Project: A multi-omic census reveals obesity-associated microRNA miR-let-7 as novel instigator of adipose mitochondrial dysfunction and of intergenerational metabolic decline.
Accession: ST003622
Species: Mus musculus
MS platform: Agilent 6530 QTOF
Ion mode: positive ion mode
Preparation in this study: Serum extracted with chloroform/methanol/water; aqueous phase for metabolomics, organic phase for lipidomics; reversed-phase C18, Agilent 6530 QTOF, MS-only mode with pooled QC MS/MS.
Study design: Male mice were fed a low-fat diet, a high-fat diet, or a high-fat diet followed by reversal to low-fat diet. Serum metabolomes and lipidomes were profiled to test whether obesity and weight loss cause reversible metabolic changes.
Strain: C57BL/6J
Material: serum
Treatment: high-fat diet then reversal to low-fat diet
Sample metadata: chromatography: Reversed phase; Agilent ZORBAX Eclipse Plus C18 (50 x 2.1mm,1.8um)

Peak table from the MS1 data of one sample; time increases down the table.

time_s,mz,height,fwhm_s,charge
409,147.982,8.6e2,5,-
410,145.111,9.0e2,4,-
410,319.221,7.8e2,4,-
410,121.140,1.6e3,6,-
410,443.304,1.0e3,4,-
410,307.185,9.8e2,3,-
410,455.310,9.1e2,8,-
411,998.684,7.1e2,7,-
411,136.048,6.8e2,2,-
411,122.093,1.4e3,22,-
411,274.184,7.3e2,2,-
411,228.267,2.1e3,2,-
412,124.087,9.0e2,9,-
412,227.127,2.0e3,26,-
412,340.369,1.2e3,3,-
412,353.246,7.6e2,3,-
412,459.272,7.4e2,3,-
412,226.952,9.5e2,7,-
413,64.082,7.0e2,10,-
413,100.189,6.8e2,3,-
413,319.224,1.2e3,4,-
413,922.543,9.7e2,7,-
413,387.264,6.6e2,3,-
413,443.301,1.2e3,3,-
413,804.479,1.1e3,4,-
413,481.348,1.0e3,2,-
414,293.174,2.1e3,13,-
414,287.159,1.3e3,2,-
414,420.547,7.8e2,2,-
414,195.127,7.4e2,4,-
414,354.286,2.1e3,2,-
414,342.372,1.1e3,15,-
414,158.965,9.4e2,5,-
414,400.414,7.3e2,2,-
414,321.227,6.7e2,2,-
415,229.270,6.6e2,5,-
415,197.153,7.8e2,2,-
415,405.294,7.2e2,7,-
415,327.078,2.9e3,2,-
415,261.136,7.9e2,5,-
